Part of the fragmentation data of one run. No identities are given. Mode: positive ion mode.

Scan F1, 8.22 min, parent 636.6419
59.0625   190 / 217.0150   54 / 241.1937   34 / 264.2675   95 / 265.2486   36 / 337.2307   40 / 337.2759   338 / 337.2942   61 / 339.2931   468 / 369.3523   85 / 419.7978   60 / 472.9987   48 / 601.5186   836 / 618.5901   73 / 618.6201   536 / 619.5053   37 / 619.5333   208 / 636.6389   999

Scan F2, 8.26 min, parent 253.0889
59.0629   411 / 88.9379   25 / 114.9518   24 / 116.9686   688 / 134.9787   57 / 152.9896   31 / 195.0362   999 / 253.0894   115

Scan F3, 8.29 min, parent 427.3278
118.9231   16 / 121.1025   11 / 136.9297   19 / 162.9463   148 / 180.9597   11 / 184.0745   20 / 222.0229   43 / 264.2672   112 / 286.6919   9 / 295.1986   12 / 308.2110   19 / 322.2139   18 / 324.3362   26 / 324.9026   16 / 376.3969   23 / 406.3372   30 / 418.3211   270 / 427.3275   999

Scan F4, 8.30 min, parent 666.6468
59.0641   46 / 264.2670   16 / 282.2750   20 / 300.2880   15 / 337.2697   47 / 339.2920   10 / 340.2944   16 / 367.3086   10 / 369.3416   79 / 561.4789   27 / 590.5762   16 / 618.6097   15 / 630.6190   35 / 631.5580   110 / 648.6308   246 / 649.5788   28 / 664.5486   13 / 666.6434   999

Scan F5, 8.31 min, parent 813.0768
184.0735   999 / 264.2707   50 / 614.6248   70 / 626.5799   24 / 627.5856   36 / 632.6033   34 / 632.6324   59 / 632.6498   40 / 778.5794   31 / 787.6142   25 / 787.6808   55 / 788.6331   68 / 794.6824   221 / 795.6877   34 / 808.5923   37 / 809.5547   32 / 809.6508   68 / 810.5901   23

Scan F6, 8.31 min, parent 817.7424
124.9999   34 / 184.0738   999 / 185.0763   388 / 186.0779   149 / 759.5673   61 / 799.6968   99 / 815.0823   70

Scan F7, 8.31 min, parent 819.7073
124.9983   5 / 184.0727   209 / 185.0769   62 / 186.0779   54 / 187.0818   14 / 760.5695   12 / 761.5885   196 / 763.6174   6 / 801.6554   5 / 801.6861   12 / 815.6987   24 / 816.7079   11 / 817.0158   6 / 817.6964   7 / 819.7100   999

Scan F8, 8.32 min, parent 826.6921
184.0735   280 / 654.6163   147 / 655.6135   12 / 768.5923   11 / 778.6085   334 / 779.6075   31 / 815.7011   999 / 816.6992   80

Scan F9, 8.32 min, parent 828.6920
184.0733   192 / 185.0785   11 / 195.0354   8 / 264.2705   32 / 614.6210   8 / 618.6154   14 / 630.6251   65 / 632.6306   7 / 648.6267   79 / 655.6224   8 / 778.6051   11 / 779.6172   8 / 810.6796   235 / 815.7021   33 / 816.6948   25 / 817.7125   24 / 818.7311   9 / 828.6877   999

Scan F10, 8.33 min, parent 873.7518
184.0739   177 / 797.6979   14 / 815.7001   999 / 873.7551   135

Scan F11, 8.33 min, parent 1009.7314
184.0737   139 / 815.7037   999 / 1009.7325   229

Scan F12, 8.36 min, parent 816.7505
86.0976   20 / 125.0004   48 / 184.0739   999 / 185.0765   321 / 758.5687   60 / 798.6918   141 / 814.0791   102

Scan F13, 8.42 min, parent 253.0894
59.0631   465 / 88.9366   32 / 114.9523   32 / 116.9685   781 / 134.9789   70 / 152.9899   33 / 195.0370   999 / 253.0913   108

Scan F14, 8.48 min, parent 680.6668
59.0629   235 / 264.2669   23 / 381.2961   26 / 383.3144   7 / 409.3315   75 / 439.2016   6 / 495.2646   24 / 547.4747   49 / 551.3269   33 / 575.5066   21 / 604.6021   61 / 607.3915   52 / 621.0432   11 / 622.6104   10 / 662.6541   13 / 663.4509   125 / 678.4863   11 / 680.6633   999

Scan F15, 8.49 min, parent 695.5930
59.0625   130 / 579.5349   25 / 580.5373   999 / 635.4937   11 / 678.5077   21 / 695.5867   870

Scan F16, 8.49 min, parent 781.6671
59.0626   60 / 184.0736   36 / 321.2092   39 / 404.3187   64 / 507.4132   40 / 598.4771   103 / 598.5370   43 / 640.5933   30 / 661.5084   81 / 720.6052   55 / 721.5178   205 / 721.5811   732 / 722.4706   49 / 722.5116   61 / 722.5785   42 / 764.6228   45 / 764.6713   51 / 781.6605   999

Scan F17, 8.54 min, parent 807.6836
59.0633   45 / 184.0732   60 / 508.4095   23 / 533.4232   23 / 534.4227   30 / 624.4982   17 / 624.5668   42 / 645.5318   19 / 687.5281   17 / 722.4570   14 / 745.5222   22 / 746.5936   15 / 747.5984   158 / 748.5541   21 / 748.5792   23 / 748.6166   18 / 790.6663   24 / 807.6763   999

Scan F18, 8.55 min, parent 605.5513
217.0189   427 / 236.2380   512 / 237.2379   267 / 251.2659   59 / 252.2703   74 / 253.2696   66 / 254.2511   110 / 255.2484   54 / 264.2676   999 / 265.2726   798 / 279.1181   43 / 282.2766   144 / 283.2844   148 / 411.0436   326 / 575.5942   236 / 587.6013   472 / 603.5991   49 / 603.6403   63

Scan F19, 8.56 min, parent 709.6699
59.0630   77 / 236.2316   44 / 236.2430   59 / 252.2739   41 / 264.2678   223 / 264.2921   16 / 282.2734   89 / 586.5864   122 / 594.5019   24 / 604.6017   999 / 610.6091   16 / 622.5768   20 / 622.6155   384 / 630.6083   49 / 630.6428   41 / 631.5881   25 / 633.6229   16 / 692.5423   26

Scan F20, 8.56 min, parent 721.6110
59.0629   183 / 236.2351   39 / 254.2522   7 / 264.2663   33 / 321.2101   7 / 369.3485   12 / 370.3556   16 / 404.3134   9 / 451.2205   12 / 574.5975   7 / 580.5380   25 / 586.5943   34 / 604.5990   338 / 606.5694   7 / 622.6077   100 / 661.5081   7 / 719.3099   8 / 721.6054   999

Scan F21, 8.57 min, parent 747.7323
184.0712   30 / 252.2694   27 / 262.2551   26 / 264.2679   240 / 282.2809   33 / 369.3503   51 / 370.3519   72 / 430.3273   53 / 431.3401   43 / 600.6268   27 / 606.5543   35 / 612.6068   125 / 630.6134   999 / 648.6073   97 / 648.6310   204 / 687.5411   26 / 730.5832   24 / 747.7324   179

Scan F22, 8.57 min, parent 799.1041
184.0747   15 / 217.0176   581 / 393.0385   30 / 411.0471   999 / 587.0612   68 / 605.0769   320 / 781.0947   12 / 799.1020   177

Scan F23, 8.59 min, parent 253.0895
59.0631   421 / 88.9380   30 / 114.9520   25 / 116.9681   733 / 134.9791   69 / 152.9901   27 / 195.0371   999 / 253.0924   110

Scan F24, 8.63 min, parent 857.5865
116.9677   60 / 184.0719   169 / 185.0773   63 / 186.0747   52 / 195.0364   999 / 396.3748   52 / 671.6312   80 / 737.4287   69 / 762.5039   331 / 774.5421   265 / 792.5507   387 / 797.4650   258 / 797.5234   48 / 797.6183   72 / 822.6075   87 / 822.6542   51 / 839.7203   147 / 848.7122   69

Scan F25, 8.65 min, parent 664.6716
59.0627   131 / 266.2870   12 / 278.2864   23 / 279.2889   36 / 280.2939   13 / 284.2976   9 / 297.2957   15 / 339.2943   9 / 496.2675   21 / 588.6021   23 / 606.6236   50 / 608.4105   26 / 628.6265   13 / 629.5435   41 / 646.5753   11 / 646.6422   206 / 647.5677   10 / 664.6686   999

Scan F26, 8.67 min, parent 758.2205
147.0650   14 / 184.0730   149 / 207.0351   18 / 221.0837   33 / 281.0516   154 / 295.1107   10 / 299.0672   12 / 326.9691   21 / 341.0230   70 / 355.0710   54 / 359.0393   11 / 400.9935   10 / 415.0400   45 / 429.0891   84 / 475.0092   15 / 503.1059   111 / 755.8132   11 / 758.2231   999

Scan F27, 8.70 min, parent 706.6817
59.0623   105 / 289.2518   33 / 383.3138   103 / 385.3516   67 / 407.3165   106 / 409.3290   133 / 411.3474   88 / 433.3311   208 / 435.3443   82 / 461.3698   28 / 547.4729   170 / 573.4922   152 / 601.5131   243 / 607.6319   32 / 630.6101   60 / 671.5806   28 / 689.5640   48 / 706.6766   999

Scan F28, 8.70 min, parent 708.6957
59.0619   114 / 384.3211   7 / 385.3367   11 / 411.3378   19 / 412.3590   11 / 435.3346   34 / 548.4908   11 / 549.4987   9 / 575.4940   9 / 593.4922   11 / 593.5240   18 / 603.5188   25 / 632.6398   22 / 650.6334   23 / 691.4821   25 / 691.5002   10 / 706.3943   13 / 708.6954   999

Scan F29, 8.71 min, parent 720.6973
59.0624   94 / 184.0729   52 / 264.2716   16 / 317.2121   12 / 335.2253   12 / 369.3486   69 / 370.3548   12 / 371.3710   10 / 521.4773   15 / 579.5372   461 / 605.5583   18 / 605.5875   16 / 632.6327   12 / 640.5546   13 / 644.6371   46 / 644.6653   13 / 703.5755   31 / 720.6949   999

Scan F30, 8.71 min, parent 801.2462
184.0721   999 / 195.0372   70 / 217.0167   292 / 218.0189   87 / 411.0243   45 / 411.0525   279 / 412.0519   206 / 413.0498   323 / 589.0356   78 / 589.0633   117 / 605.0884   40 / 606.0963   59 / 607.0668   107 / 607.0906   99 / 658.6162   160 / 660.6727   62 / 693.6121   42 / 801.2447   442

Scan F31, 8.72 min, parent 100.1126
53.0408   24 / 55.0571   999 / 56.9653   21 / 58.0707   12 / 59.0625   19 / 83.0874   803 / 100.1144   650

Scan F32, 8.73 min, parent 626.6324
165.0921   78 / 198.1291   196 / 237.0790   34 / 238.1041   31 / 264.2713   58 / 268.2883   22 / 285.2963   69 / 304.3089   20 / 331.2953   31 / 341.3552   17 / 433.0435   28 / 588.6035   18 / 590.6563   23 / 591.5092   39 / 608.6211   625 / 609.0273   42 / 609.4454   19 / 626.6292   999

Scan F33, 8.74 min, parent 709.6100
59.0626   225 / 195.0353   16 / 217.0134   62 / 264.2725   24 / 265.1605   24 / 411.3500   23 / 576.5144   18 / 594.5282   18 / 618.6430   46 / 633.6215   28 / 636.6110   19 / 672.6247   32 / 674.6064   29 / 692.4926   59 / 700.9388   69 / 701.4347   49 / 707.4242   20 / 709.6064   999

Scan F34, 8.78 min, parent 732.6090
184.0727   250 / 265.2513   22 / 433.3294   63 / 435.3423   91 / 437.3587   53 / 461.3598   81 / 461.3759   29 / 521.4446   22 / 521.4640   22 / 545.4735   32 / 547.4662   46 / 571.4680   33 / 573.4646   29 / 573.4875   298 / 599.4919   104 / 627.5434   39 / 715.5937   52 / 732.6040   999

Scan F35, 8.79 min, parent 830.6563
116.9667   38 / 184.0733   999 / 195.0350   712 / 770.5884   36 / 828.0118   51

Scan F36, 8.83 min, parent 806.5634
184.0732   132 / 339.2931   7 / 507.4131   10 / 533.4312   9 / 535.4506   7 / 549.4881   10 / 601.5154   8 / 623.4929   34 / 650.4409   7 / 718.4706   8 / 721.4812   16 / 743.4546   19 / 746.5555   9 / 747.4878   37 / 772.5455   7 / 789.6566   21 / 803.9681   13 / 806.5624   999

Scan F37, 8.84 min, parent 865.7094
184.0785   5 / 597.4930   7 / 671.5750   8 / 671.6262   8 / 682.6472   50 / 701.5532   11 / 780.5273   13 / 780.5625   24 / 803.4824   6 / 805.5706   10 / 805.6111   12 / 806.6386   138 / 807.5588   7 / 830.7146   6 / 848.7809   6 / 862.9457   5 / 865.7073   999

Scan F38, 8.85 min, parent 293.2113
98.9738   11 / 113.9518   12 / 121.0695   17 / 135.0027   19 / 146.8727   130 / 148.8870   91 / 165.1293   8 / 172.9873   36 / 193.0184   33 / 232.9791   237 / 233.0422   27 / 233.0697   13 / 233.1344   13 / 235.0616   10 / 235.0735   17 / 237.1134   13 / 250.9930   21 / 293.2104   999

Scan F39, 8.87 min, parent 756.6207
124.9941   73 / 184.0741   999 / 411.3192   79 / 411.3506   290 / 411.3777   92 / 483.3384   558 / 551.5195   153 / 565.5145   124 / 573.4672   218 / 573.4777   365 / 573.5135   312 / 679.5598   237 / 694.5864   137 / 696.5091   206 / 697.4784   137 / 721.5967   105 / 739.5578   71 / 739.6022   212

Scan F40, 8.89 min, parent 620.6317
266.2842   156 / 284.2937   36 / 354.3749   65 / 427.0146   8 / 525.2241   5 / 537.2562   7 / 555.2600   10 / 600.7193   6 / 602.6249   243 / 603.0334   7 / 603.5915   6 / 618.6506   20 / 620.6268   999

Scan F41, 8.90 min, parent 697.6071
59.0629   205 / 161.1348   27 / 204.1864   16 / 233.2300   17 / 293.2107   55 / 294.2144   43 / 311.2246   33 / 311.2473   17 / 312.2211   65 / 369.3509   343 / 370.3555   457 / 580.5522   36 / 582.5289   76 / 582.5530   141 / 680.5458   20 / 680.5683   70 / 687.5388   30 / 697.6059   999

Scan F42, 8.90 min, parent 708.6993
59.0628   182 / 264.2695   23 / 409.3297   197 / 411.3446   49 / 435.3456   46 / 437.3596   306 / 463.3773   41 / 491.4082   24 / 519.4453   11 / 521.4609   14 / 547.4708   69 / 575.5045   251 / 603.5351   15 / 632.6310   61 / 650.6462   18 / 690.6721   13 / 691.5842   17 / 708.6932   999

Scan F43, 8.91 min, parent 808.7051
184.0730   64 / 432.3528   87 / 495.4287   11 / 521.4572   21 / 535.4341   68 / 537.4556   28 / 549.4758   17 / 563.4633   42 / 565.4755   15 / 591.5016   15 / 603.5255   11 / 625.5231   34 / 748.5146   11 / 748.6062   999 / 749.4972   43 / 749.6160   40 / 791.6626   40 / 808.6964   243

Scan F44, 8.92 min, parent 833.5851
116.9698   20 / 184.0744   62 / 195.0365   185 / 397.3788   22 / 398.3877   33 / 489.3175   25 / 517.3177   34 / 576.5052   33 / 650.5084   29 / 650.5452   30 / 672.6298   119 / 771.5875   56 / 773.3964   39 / 773.5873   177 / 774.5032   23 / 774.5766   60 / 816.6494   31 / 833.5917   999

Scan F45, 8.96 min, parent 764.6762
59.0630   34 / 83.0843   17 / 100.1121   96 / 100.1223   21 / 184.0705   51 / 185.0831   26 / 264.2697   80 / 369.3417   25 / 493.3754   21 / 579.5332   692 / 623.5152   45 / 633.6431   83 / 650.6448   16 / 656.5622   44 / 656.5929   33 / 704.5297   23 / 746.6021   35 / 764.6693   999

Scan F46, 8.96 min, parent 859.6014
184.0716   85 / 195.0366   999 / 560.4578   54 / 586.4764   60 / 614.5021   84 / 672.6057   64 / 672.6336   74 / 673.6138   59 / 755.6128   83 / 760.6067   52 / 764.5034   58 / 794.5399   160 / 799.6513   54 / 800.4467   80 / 801.7079   59 / 824.6038   109 / 842.6850   292 / 842.7364   60

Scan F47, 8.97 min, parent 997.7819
59.0633   23 / 195.0336   47 / 307.3083   39 / 371.0490   74 / 372.0710   32 / 389.0568   38 / 429.3727   600 / 430.3784   64 / 445.3702   451 / 488.4275   24 / 503.4143   29 / 504.4143   21 / 577.5300   35 / 787.5698   21 / 906.7023   50 / 937.5593   87 / 939.7591   23 / 997.7901   999

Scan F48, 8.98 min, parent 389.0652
116.9681   289 / 134.9780   39 / 152.9885   18 / 195.0362   999 / 329.0076   17 / 371.0534   228 / 389.0632   72

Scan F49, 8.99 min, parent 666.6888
59.0626   153 / 161.1393   9 / 281.2510   8 / 313.2675   17 / 369.3519   112 / 473.1188   5 / 608.6283   29 / 631.5569   29 / 648.6360   18 / 648.6644   29 / 658.4163   8 / 666.6844   999

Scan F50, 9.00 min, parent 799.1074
217.0184   643 / 393.0349   25 / 411.0481   999 / 587.0424   14 / 587.0710   38 / 605.0710   307 / 781.0723   18 / 799.1061   182

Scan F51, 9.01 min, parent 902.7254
59.0621   106 / 195.0352   237 / 252.2922   29 / 253.0886   999 / 551.4869   38 / 603.4446   43 / 603.5101   68 / 603.5472   87 / 629.4651   36 / 629.4861   64 / 672.6087   40 / 672.6363   52 / 708.6992   155 / 843.6248   143 / 844.6703   57 / 867.7026   81 / 867.7354   34 / 899.7878   31

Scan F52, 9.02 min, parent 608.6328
97.1015   6 / 240.2676   10 / 268.2997   233 / 286.3068   31 / 340.3603   79 / 414.2751   8 / 588.7059   9 / 590.6192   273 / 590.7623   11 / 591.5731   9 / 606.7057   12 / 608.6326   999

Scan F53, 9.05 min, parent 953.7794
59.0614   21 / 184.0750   25 / 195.0390   19 / 237.0879   23 / 293.2081   11 / 576.5175   15 / 605.4816   16 / 758.5494   20 / 759.5449   52 / 759.5770   113 / 759.6238   13 / 759.6528   13 / 846.5428   18 / 893.6218   28 / 894.6336   24 / 936.6893   30 / 936.7460   31 / 953.7716   999

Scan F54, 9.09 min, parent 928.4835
59.0619   25 / 577.5121   23 / 631.5022   9 / 655.4741   9 / 655.4988   9 / 734.5880   9 / 831.5344   8 / 843.3966   9 / 843.4197   28 / 868.6005   12 / 869.6442   12 / 870.4296   36 / 893.6340   9 / 893.6821   9 / 893.7166   9 / 901.4660   130 / 911.7443   18 / 928.4813   999

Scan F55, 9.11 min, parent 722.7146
59.0624   131 / 369.3500   58 / 425.3593   22 / 437.3661   18 / 449.3576   16 / 451.3870   15 / 477.3919   24 / 547.4712   18 / 561.4769   14 / 589.5168   22 / 607.5668   17 / 617.6365   14 / 635.6493   26 / 646.6490   27 / 647.4609   19 / 704.6999   24 / 705.4907   18 / 722.7114   999

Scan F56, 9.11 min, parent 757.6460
59.0631   46 / 184.0730   30 / 185.0763   14 / 214.1311   7 / 501.3616   11 / 550.4940   11 / 579.5302   9 / 613.8864   6 / 652.6417   9 / 672.6481   9 / 674.6336   28 / 675.6458   212 / 675.6965   9 / 699.5050   6 / 699.5964   9 / 739.7000   13 / 755.1237   10 / 757.6484   999

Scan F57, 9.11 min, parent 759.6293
184.0721   999 / 185.0764   141 / 371.0575   47 / 461.3764   35 / 462.3620   44 / 485.3545   28 / 486.3688   136 / 575.4962   143 / 575.5270   39 / 576.5061   629 / 674.6423   267 / 697.6293   47 / 724.6102   46 / 742.6035   38

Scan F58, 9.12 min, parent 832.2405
184.0746   29 / 221.0841   25 / 221.0966   25 / 267.0040   17 / 281.0503   71 / 326.9660   15 / 341.0216   25 / 355.0700   250 / 415.0348   17 / 429.0840   24 / 503.0981   42 / 577.1222   18 / 600.5195   20 / 601.5130   16 / 649.5219   28 / 772.5992   37 / 773.5127   37 / 832.2348   999

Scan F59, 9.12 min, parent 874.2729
59.0621   59 / 184.0729   35 / 195.0360   83 / 196.0355   15 / 575.4976   22 / 575.5247   16 / 577.4943   30 / 577.5264   23 / 589.4678   22 / 601.5378   30 / 689.6354   21 / 785.6235   15 / 786.6128   18 / 815.7079   15 / 816.7090   19 / 839.6724   15 / 839.7133   15 / 874.2649   999

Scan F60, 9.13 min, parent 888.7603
237.0825   51 / 261.2227   25 / 571.4695   39 / 573.4886   73 / 575.5036   121 / 577.5190   37 / 589.4777   36 / 590.4809   33 / 591.4963   50 / 597.4900   144 / 599.4975   34 / 601.5118   52 / 617.5091   26 / 830.7070   18 / 835.7210   39 / 853.7225   999 / 871.7312   51 / 888.7554   847

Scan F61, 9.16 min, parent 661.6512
293.2098   38 / 346.3383   76 / 360.3515   71 / 369.3531   13 / 626.6130   999 / 644.6226   22 / 661.6498   133

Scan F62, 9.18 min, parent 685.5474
239.2382   25 / 240.2411   19 / 317.2107   38 / 369.3524   54 / 383.3163   17 / 384.3206   25 / 411.3487   619 / 412.3504   999 / 439.3783   165 / 440.3832   292 / 467.4108   114 / 468.4138   258 / 495.4425   53 / 496.4467   131 / 523.4732   99 / 524.4761   312 / 551.5041   129 / 552.5081   645

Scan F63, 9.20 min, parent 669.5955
59.0619   97 / 195.0363   55 / 301.1660   10 / 301.1892   19 / 369.3484   28 / 369.3784   20 / 370.3630   30 / 549.2492   16 / 624.6497   13 / 633.6277   11 / 634.5882   43 / 634.6384   13 / 651.6263   13 / 651.6678   97 / 652.5056   22 / 652.5582   13 / 652.6222   15 / 669.5870   999

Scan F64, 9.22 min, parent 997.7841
59.0631   19 / 165.0921   14 / 289.2911   13 / 307.3006   15 / 427.3604   9 / 429.3698   842 / 430.3803   115 / 445.3688   312 / 446.3719   11 / 488.4366   47 / 503.4223   17 / 504.4324   29 / 803.6341   13 / 905.7086   9 / 937.5613   17 / 997.7888   999

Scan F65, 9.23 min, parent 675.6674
360.3526   514 / 640.6272   999 / 658.6399   30 / 675.6665   116

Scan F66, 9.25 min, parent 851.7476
59.0620   81 / 116.9676   70 / 195.0358   999 / 551.5091   76 / 577.5113   63 / 578.5179   232 / 579.5303   61 / 604.5421   62 / 681.6176   83 / 696.5945   67 / 791.5342   59 / 791.5596   136 / 791.5833   130 / 800.6201   87 / 816.6487   127 / 816.6823   87 / 816.7168   76 / 834.6755   97

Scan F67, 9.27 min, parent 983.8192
184.0722   24 / 195.0354   186 / 429.3724   999 / 430.3839   67 / 445.3667   378 / 446.3816   57 / 447.3733   28 / 487.4057   43 / 503.4321   74 / 504.4254   23 / 603.5084   26 / 606.5484   26 / 789.6241   203 / 863.5511   24 / 889.7272   48 / 907.7552   29 / 948.7791   57 / 965.7646   32

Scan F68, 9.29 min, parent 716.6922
59.0629   423 / 699.5824   10 / 714.3954   9 / 716.6920   999

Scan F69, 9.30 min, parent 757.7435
55.0572   9 / 83.0870   26 / 100.1128   378 / 184.0730   9 / 337.2408   75 / 338.2448   63 / 355.2495   12 / 356.2575   8 / 398.2946   8 / 696.5880   8 / 697.5876   220 / 755.1586   8 / 755.3106   10 / 757.7404   999

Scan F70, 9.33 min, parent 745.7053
59.0599   10 / 70.0645   8 / 88.0766   307 / 184.0734   26 / 463.3879   19 / 551.3562   7 / 575.4979   9 / 604.5297   17 / 604.5636   12 / 685.5487   10 / 685.6503   17 / 687.5567   12 / 687.5715   12 / 743.3519   5 / 745.7070   999

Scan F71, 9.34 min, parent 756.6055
100.1142   14 / 184.0730   14 / 337.2419   182 / 355.2514   32 / 360.3651   7 / 397.2936   24 / 398.2922   6 / 416.3106   10 / 483.3562   6 / 525.4810   6 / 551.4788   5 / 577.4944   5 / 636.5375   5 / 696.5861   349 / 697.5818   8 / 714.5837   10 / 756.6055   999

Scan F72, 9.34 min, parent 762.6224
184.0738   42 / 463.3756   227 / 465.3948   523 / 489.3939   103 / 491.4099   585 / 493.4249   28 / 517.4253   65 / 519.4411   129 / 545.4553   98 / 547.4729   122 / 573.4875   425 / 575.5043   154 / 578.5270   33 / 579.5266   42 / 601.5209   180 / 680.6220   999 / 702.6035   53 / 745.6389   113

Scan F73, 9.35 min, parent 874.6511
184.0721   23 / 195.0372   55 / 217.0178   492 / 575.5005   59 / 577.5168   49 / 601.5204   66 / 603.5342   10 / 680.6210   999 / 681.6128   11 / 857.7221   23 / 857.7588   16 / 871.9827   11 / 874.6498   879

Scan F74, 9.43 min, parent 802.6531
59.0624   36 / 184.0722   345 / 185.0755   52 / 262.2497   36 / 264.2704   105 / 265.2711   98 / 503.3806   38 / 504.4957   53 / 529.3820   83 / 577.5170   177 / 600.5046   47 / 601.5115   65 / 685.6044   41 / 749.4620   58 / 784.5765   83 / 784.7494   999 / 785.6314   96 / 785.6710   37

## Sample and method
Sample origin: Homo sapiens
Method: QTOF positive mode
Clinical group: treatment-resistant depression
Time: about 3 weeks, before tenth ECT
Treatment: electroconvulsive therapy
Material: blood plasma
Dataset: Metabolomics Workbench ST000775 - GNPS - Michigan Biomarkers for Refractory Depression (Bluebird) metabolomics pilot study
